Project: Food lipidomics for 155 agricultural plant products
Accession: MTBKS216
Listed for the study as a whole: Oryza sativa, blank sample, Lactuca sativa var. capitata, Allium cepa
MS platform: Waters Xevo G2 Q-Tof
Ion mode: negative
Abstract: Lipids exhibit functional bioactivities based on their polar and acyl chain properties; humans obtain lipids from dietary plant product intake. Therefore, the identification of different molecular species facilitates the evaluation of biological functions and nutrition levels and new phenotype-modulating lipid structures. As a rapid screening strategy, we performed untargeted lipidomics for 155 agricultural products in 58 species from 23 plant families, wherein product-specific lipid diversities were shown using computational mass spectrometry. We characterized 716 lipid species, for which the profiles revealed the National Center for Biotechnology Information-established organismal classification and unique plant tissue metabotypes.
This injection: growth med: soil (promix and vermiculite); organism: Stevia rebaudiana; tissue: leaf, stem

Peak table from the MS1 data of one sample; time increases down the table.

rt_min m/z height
6.82 324.716 2.2e2
6.82 148.054 1.8e2
6.82 697.483 5.8e2
6.82 801.702 4.6e2
6.82 856.690 4.3e2
6.82 756.457 2.4e2
6.82 106.035 2.4e2
6.82 898.660 2.3e2
6.82 938.541 2.3e2
6.83 195.811 3.3e2
6.83 1442.940 1.7e2
6.84 691.437 4.7e2
6.84 1060.797 4.4e2
6.84 774.681 2.9e2
6.84 899.684 2.6e2
6.84 1543.882 2.0e2
6.84 669.457 6.5e2
6.84 784.703 5.4e2
6.84 802.699 3.0e2
6.84 545.500 2.4e2
6.84 144.881 4.5e2
6.84 559.436 4.5e2
6.84 937.529 3.2e2
6.84 142.880 3.1e2
6.84 159.977 1.8e2
6.84 776.687 1.6e2
6.85 694.454 5.9e2
6.85 643.572 3.0e2
6.85 856.681 3.0e2
6.85 775.682 1.7e2
6.85 560.510 6.9e2
6.85 952.543 1.8e2
6.86 197.812 3.5e2
6.86 148.051 1.7e2
6.86 1060.813 4.6e2
6.86 938.530 2.7e2
6.86 644.574 2.4e2
6.86 142.884 2.0e2
6.87 938.549 5.3e2
6.87 221.847 1.7e2
6.87 481.495 4.1e2
6.87 872.639 2.6e2
6.87 1467.946 2.4e2
6.87 150.067 2.0e2
6.88 125.036 3.0e2
6.88 937.546 3.2e2
6.88 698.485 3.1e2
6.88 673.483 3.0e2
6.89 1444.938 5.2e2
6.89 545.489 4.4e2
6.89 559.445 4.2e2
6.89 1034.812 2.7e2
6.89 124.051 2.5e2
6.89 1447.947 4.9e2
6.89 197.809 2.0e2
6.89 123.059 1.6e2
6.90 480.480 6.8e2
6.90 106.040 5.8e2
6.90 696.479 5.0e2
6.90 843.608 3.3e2
6.90 898.658 3.0e2
6.90 794.434 1.8e2
6.90 177.910 1.6e2
6.90 672.467 6.1e2
6.90 699.506 1.9e2
6.91 769.447 2.4e2
6.91 951.538 1.5e2
6.91 1468.945 1.8e2
6.92 320.715 2.6e2
6.92 195.811 1.6e2
6.92 583.511 4.6e2
6.92 865.619 4.3e2
6.92 938.536 4.8e2
6.92 151.051 1.8e2
6.92 127.047 1.6e2
6.93 322.718 1.7e2
6.93 670.454 3.8e2
6.93 699.494 2.0e2
6.94 1060.835 5.3e2
6.94 559.506 1.6e2
6.94 1467.916 4.1e2
6.94 1059.806 2.7e2
6.94 545.499 2.3e2
6.94 1441.916 2.0e2
6.95 697.472 4.5e2
6.95 758.453 2.0e2
6.95 187.942 1.6e2
6.95 137.014 3.5e2
6.95 872.646 2.5e2
6.96 670.465 2.5e2
6.96 195.816 4.7e2
6.96 584.512 2.5e2
6.96 882.707 2.2e2
6.96 769.435 2.2e2
6.97 1443.931 7.2e2
6.97 871.622 4.5e2
6.97 1543.897 2.7e2
6.97 197.807 5.6e2
6.97 884.640 2.2e2
6.97 148.051 2.0e2
6.98 1444.967 5.2e2
6.98 691.439 4.6e2
6.98 842.592 3.3e2
6.98 938.531 4.3e2
6.98 673.488 2.1e2
6.99 694.455 4.1e2
6.99 159.976 2.6e2
6.99 937.525 2.5e2
6.99 197.810 1.9e2
7.00 672.468 4.6e2
7.00 146.967 2.4e2
7.00 130.041 2.2e2
7.00 599.544 2.2e2
7.00 123.057 2.0e2
7.01 883.697 3.1e2
7.01 938.551 4.2e2
7.01 505.502 2.1e2
7.01 696.471 5.9e2
7.01 146.883 2.5e2
7.02 672.480 5.9e2
7.02 756.447 2.0e2
7.02 794.620 5.1e2
7.02 937.548 3.4e2
7.02 137.009 3.1e2
7.02 187.945 1.7e2
7.03 1421.952 1.7e2
7.03 667.444 1.6e2
7.03 735.431 2.3e2
7.04 870.634 6.6e2
7.04 699.509 3.6e2
7.04 793.428 2.0e2
7.04 951.508 3.2e2
7.04 148.051 1.6e2
7.04 783.587 3.4e2
7.04 673.479 2.9e2
7.05 1443.944 4.3e2
7.05 842.610 2.8e2
7.05 197.807 4.1e2
7.05 636.522 3.6e2
7.05 199.806 1.8e2
7.05 150.066 1.6e2
7.06 485.282 2.9e2
7.06 802.568 1.5e2
7.06 187.940 2.4e2
7.06 951.518 1.9e2
7.06 637.530 1.5e2
7.07 842.592 2.8e2
7.07 1468.933 1.6e2
7.07 784.578 1.5e2
7.07 696.470 4.2e2
7.07 1444.960 4.2e2
7.07 123.058 2.7e2
7.07 322.714 2.5e2
7.07 783.601 1.7e2
7.07 106.042 1.5e2
7.08 767.423 2.7e2
7.08 692.457 1.9e2
7.08 1544.918 1.8e2
7.08 670.454 3.6e2
7.08 195.811 2.8e2
7.08 1036.826 2.6e2
7.09 1035.805 3.2e2
7.09 576.524 3.2e2
7.09 673.471 2.8e2
7.09 756.439 2.2e2
7.09 197.807 3.2e2
7.09 699.496 2.8e2
7.09 123.053 1.8e2
7.09 124.049 1.7e2
7.09 691.429 4.2e2
7.09 938.544 2.6e2
7.09 769.440 2.2e2
7.10 672.469 4.9e2
7.10 1035.815 2.8e2
7.10 199.803 2.2e2
7.10 756.473 1.7e2
7.11 793.441 2.3e2
7.11 1061.825 2.2e2
7.11 795.634 4.8e2
7.11 1036.809 2.5e2
7.11 698.481 1.6e2
7.12 696.467 6.6e2
7.12 493.500 3.2e2
7.12 789.407 1.7e2
7.12 669.461 4.9e2
7.12 796.638 2.2e2
7.13 326.715 2.4e2
7.13 187.946 2.2e2
7.13 136.048 2.2e2
7.13 101.934 1.7e2
7.13 680.567 4.0e2
7.14 694.457 5.0e2
7.14 793.412 3.0e2
7.14 142.879 1.9e2
7.15 1444.938 5.0e2
7.15 1543.911 2.3e2
7.16 144.882 3.4e2
7.16 1469.959 2.2e2
7.16 793.456 1.8e2
7.16 691.436 4.5e2
7.17 195.813 3.3e2
7.17 1062.827 2.7e2
7.17 320.717 2.3e2
7.17 127.046 1.6e2
7.17 672.477 5.0e2
7.17 670.445 3.4e2
7.17 871.619 3.1e2
7.17 1444.966 2.8e2
7.18 1449.990 3.2e2
7.18 1468.954 1.5e2
7.18 758.455 2.6e2
7.19 696.478 6.0e2
7.19 793.433 3.2e2
7.19 692.445 2.4e2
7.19 856.614 2.1e2
7.19 670.463 3.5e2
7.19 952.524 2.7e2
7.20 226.897 2.0e2
7.20 1446.944 5.9e2
7.20 937.538 4.8e2
7.20 142.876 2.8e2
7.20 759.459 2.6e2
7.20 322.714 2.6e2
7.21 505.502 5.6e2
7.21 195.808 3.5e2
7.21 123.057 3.4e2
7.21 106.041 2.5e2
7.21 674.484 1.6e2
7.22 1444.933 3.3e2
7.22 485.284 2.4e2
7.22 696.467 5.4e2
7.22 148.051 2.2e2
7.22 1446.957 5.9e2
7.22 573.528 2.8e2
7.22 142.884 2.1e2
7.22 139.006 1.8e2
7.23 197.811 5.0e2
7.23 699.497 2.2e2
7.23 1468.920 1.5e2
7.24 818.578 2.0e2
7.24 884.627 1.7e2
7.25 692.430 1.5e2
7.25 872.630 2.9e2
7.25 952.522 2.1e2
7.25 124.052 1.9e2
7.26 697.473 4.8e2
7.26 134.037 2.0e2
7.26 144.878 2.5e2
7.26 698.487 2.4e2
7.26 691.449 2.0e2
7.27 696.472 6.4e2
7.27 951.521 2.5e2
7.27 942.748 2.4e2
7.27 669.442 6.2e2
7.27 137.005 2.8e2
7.27 937.545 4.0e2
7.27 123.058 2.1e2
7.28 1444.964 2.1e2
7.28 1469.937 1.9e2
7.29 694.455 4.2e2
7.29 101.932 1.8e2
7.29 144.882 3.4e2
7.29 872.638 2.0e2
7.30 1444.931 2.4e2
7.30 842.592 2.1e2
7.30 137.012 2.0e2
7.30 160.844 1.5e2
7.30 142.882 5.1e2
7.30 605.601 3.0e2
7.31 109.040 7.3e2
7.31 793.424 1.9e2
7.32 1089.865 2.0e2
7.32 187.943 2.0e2
7.32 533.521 3.8e2
7.32 843.603 1.7e2
7.32 884.643 1.6e2
7.32 735.467 1.5e2
7.33 692.447 2.9e2
7.33 691.428 2.7e2
7.34 180.838 7.0e2
7.34 694.458 4.7e2
7.34 691.444 3.4e2
7.34 320.718 2.1e2
7.35 176.845 6.5e2
7.35 842.602 2.5e2
7.35 699.503 1.8e2
7.35 199.803 1.7e2
7.35 868.608 1.6e2
7.35 669.457 5.0e2
7.35 1089.841 1.8e2
7.36 142.884 2.8e2
7.36 197.811 3.0e2
7.36 127.052 2.7e2
7.36 144.878 2.3e2
7.36 793.430 2.0e2
7.37 124.050 2.0e2
7.37 545.477 1.8e2
7.38 696.480 7.2e2
7.38 1448.971 5.3e2
7.38 144.881 2.7e2
7.38 734.464 1.8e2
7.38 195.811 3.7e2
7.38 1444.949 2.3e2
7.38 481.434 1.8e2
7.38 1445.922 2.9e2
7.39 952.521 1.8e2
7.40 322.713 2.7e2
7.40 938.544 2.6e2
7.40 769.431 2.2e2
7.40 509.520 2.0e2
7.40 871.633 2.6e2
7.41 939.541 3.7e2
7.41 146.882 2.1e2
7.41 1451.991 1.8e2
7.41 942.734 6.4e2
7.41 673.482 4.2e2
7.41 756.441 2.5e2
7.42 941.761 7.0e2
7.42 1450.997 2.4e2
7.42 1447.938 5.0e2
7.42 159.977 3.2e2
7.42 106.039 1.8e2
7.43 197.809 2.0e2
7.43 931.718 1.7e2
7.43 148.050 1.6e2
7.43 136.049 1.6e2
7.43 187.941 1.5e2
7.43 106.043 3.1e2
7.43 691.431 3.0e2
7.44 697.480 7.4e2
7.44 1445.931 4.3e2
7.44 219.847 2.8e2
7.44 872.633 1.6e2
7.44 612.552 2.0e2
7.45 1423.960 1.8e2
7.45 148.056 1.7e2
7.45 673.472 3.4e2
7.45 698.490 2.4e2
7.46 182.839 3.4e2
7.46 694.460 6.1e2
7.46 123.056 3.0e2
7.46 124.050 2.4e2
7.46 789.411 1.9e2
7.46 199.807 1.6e2
7.46 1443.935 2.0e2
7.47 672.473 6.5e2
7.47 1451.950 2.3e2
7.48 937.538 6.0e2
7.48 1445.948 4.4e2
7.48 871.626 3.4e2
7.48 320.721 1.9e2
7.48 1468.928 1.5e2
7.49 1449.985 4.4e2
7.50 769.448 2.5e2
7.50 669.462 5.1e2
7.50 322.717 3.0e2
7.51 109.038 7.0e2
7.51 1446.938 3.8e2
7.51 937.535 3.6e2
7.51 142.884 2.8e2
7.51 101.935 2.1e2
7.51 1449.938 2.5e2
7.51 795.428 1.6e2
7.52 694.451 6.2e2
7.52 952.520 3.4e2
7.52 601.561 2.5e2
7.52 933.727 2.0e2
7.53 197.810 3.7e2
7.53 320.715 2.4e2
7.53 139.046 3.2e2
7.53 106.040 2.4e2
7.53 137.031 1.9e2
7.53 1447.962 5.0e2
7.54 945.771 3.2e2
7.54 691.441 2.9e2
7.54 602.564 2.2e2
7.54 939.535 1.8e2
7.54 699.497 1.5e2
7.55 1451.992 1.8e2
7.55 231.928 1.8e2
7.56 791.428 3.1e2
7.56 148.050 1.8e2
7.56 944.765 7.1e2
7.56 884.648 1.9e2
7.56 697.475 7.0e2
7.56 1446.963 6.3e2
7.56 1448.973 3.3e2
7.56 933.741 2.3e2
7.56 872.627 1.9e2
7.57 937.535 4.8e2
7.57 951.511 2.1e2
7.57 133.040 1.8e2
7.57 734.472 1.7e2
7.57 142.881 1.8e2
7.57 187.945 1.7e2
7.58 1448.950 4.1e2
7.58 158.979 7.3e2
7.58 1450.994 2.4e2
7.58 1422.970 1.6e2
7.58 113.002 1.6e2
